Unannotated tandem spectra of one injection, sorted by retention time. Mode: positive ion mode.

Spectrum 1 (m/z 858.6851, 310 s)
mass_to_charge 226.1188, I 100
mass_to_charge 211.1446, I 57
mass_to_charge 183.1480, I 50
mass_to_charge 198.1224, I 26
mass_to_charge 354.1766, I 23
mass_to_charge 110.0706, I 22
mass_to_charge 325.1844, I 18
mass_to_charge 217.1346, I 15
mass_to_charge 115.0879, I 15
mass_to_charge 226.1568, I 15

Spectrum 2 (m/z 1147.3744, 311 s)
mass_to_charge 226.1187, I 100
mass_to_charge 183.1491, I 63
mass_to_charge 203.1209, I 60
mass_to_charge 436.2557, I 55
mass_to_charge 211.1444, I 45
mass_to_charge 323.1714, I 36
mass_to_charge 231.1151, I 34
mass_to_charge 155.1177, I 30
mass_to_charge 197.1282, I 29
mass_to_charge 598.3041, I 28

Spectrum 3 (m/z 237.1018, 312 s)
mass_to_charge 237.1004, I 100
mass_to_charge 201.0784, I 27
mass_to_charge 219.0909, I 23
mass_to_charge 183.0667, I 16
mass_to_charge 167.9081, I 10
mass_to_charge 92.0482, I 10
mass_to_charge 183.0853, I 9
mass_to_charge 132.0065, I 8
mass_to_charge 197.0116, I 8
mass_to_charge 110.9743, I 7

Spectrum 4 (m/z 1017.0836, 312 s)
mass_to_charge 226.1176, I 100
mass_to_charge 436.2530, I 52
mass_to_charge 354.1780, I 49
mass_to_charge 183.1490, I 45
mass_to_charge 511.2819, I 30
mass_to_charge 323.1697, I 30
mass_to_charge 327.1682, I 29
mass_to_charge 197.1304, I 24
mass_to_charge 198.1220, I 24
mass_to_charge 624.3628, I 22

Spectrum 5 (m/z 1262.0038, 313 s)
mass_to_charge 226.1180, I 100
mass_to_charge 436.2529, I 61
mass_to_charge 183.1490, I 58
mass_to_charge 203.1209, I 41
mass_to_charge 211.1442, I 40
mass_to_charge 470.2379, I 35
mass_to_charge 624.3785, I 34
mass_to_charge 598.3045, I 30
mass_to_charge 231.1155, I 25
mass_to_charge 1059.6133, I 24

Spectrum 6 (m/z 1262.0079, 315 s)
mass_to_charge 226.1179, I 100
mass_to_charge 211.1434, I 52
mass_to_charge 436.2562, I 51
mass_to_charge 183.1505, I 39
mass_to_charge 440.2436, I 34
mass_to_charge 155.1169, I 33
mass_to_charge 697.3731, I 30
mass_to_charge 203.1205, I 30
mass_to_charge 624.3656, I 27
mass_to_charge 268.1678, I 23

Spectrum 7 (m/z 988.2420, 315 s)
mass_to_charge 226.1184, I 100
mass_to_charge 183.1483, I 60
mass_to_charge 211.1440, I 48
mass_to_charge 436.2560, I 39
mass_to_charge 323.1693, I 37
mass_to_charge 169.1324, I 35
mass_to_charge 354.1767, I 29
mass_to_charge 624.3682, I 23
mass_to_charge 507.2262, I 22
mass_to_charge 198.1238, I 21

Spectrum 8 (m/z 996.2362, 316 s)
mass_to_charge 226.1176, I 100
mass_to_charge 183.1480, I 54
mass_to_charge 323.1723, I 42
mass_to_charge 211.1428, I 36
mass_to_charge 624.3724, I 33
mass_to_charge 286.1367, I 27
mass_to_charge 354.1767, I 27
mass_to_charge 436.2518, I 26
mass_to_charge 198.1248, I 23
mass_to_charge 453.2408, I 23

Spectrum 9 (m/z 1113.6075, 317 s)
mass_to_charge 226.1181, I 100
mass_to_charge 211.1432, I 37
mass_to_charge 183.1485, I 34
mass_to_charge 169.1315, I 32
mass_to_charge 226.1521, I 28
mass_to_charge 436.2559, I 27
mass_to_charge 198.1253, I 24
mass_to_charge 354.1758, I 24
mass_to_charge 1059.6250, I 23
mass_to_charge 227.1236, I 23

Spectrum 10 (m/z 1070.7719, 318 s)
mass_to_charge 226.1190, I 100
mass_to_charge 211.1438, I 61
mass_to_charge 183.1492, I 48
mass_to_charge 327.1665, I 40
mass_to_charge 507.2235, I 30
mass_to_charge 511.2853, I 30
mass_to_charge 323.1700, I 28
mass_to_charge 624.3732, I 27
mass_to_charge 339.2028, I 25
mass_to_charge 228.1347, I 25

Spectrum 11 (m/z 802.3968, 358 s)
mass_to_charge 337.2733, I 100
mass_to_charge 556.3037, I 97
mass_to_charge 557.3102, I 29
mass_to_charge 338.2780, I 27
mass_to_charge 538.2975, I 22
mass_to_charge 152.0701, I 22
mass_to_charge 586.3124, I 18
mass_to_charge 140.0703, I 17
mass_to_charge 604.3237, I 11
mass_to_charge 539.2963, I 11

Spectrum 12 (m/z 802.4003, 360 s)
mass_to_charge 556.3011, I 100
mass_to_charge 337.2727, I 99
mass_to_charge 557.3054, I 24
mass_to_charge 338.2746, I 20
mass_to_charge 538.2867, I 16
mass_to_charge 220.0425, I 16
mass_to_charge 134.0607, I 13
mass_to_charge 152.0682, I 13
mass_to_charge 586.3173, I 12
mass_to_charge 539.2855, I 11

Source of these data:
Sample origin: Homo sapiens
Acquired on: maXis
Material: breast milk
Clinical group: healthy
Extract: methanol-water (4:1)
Method: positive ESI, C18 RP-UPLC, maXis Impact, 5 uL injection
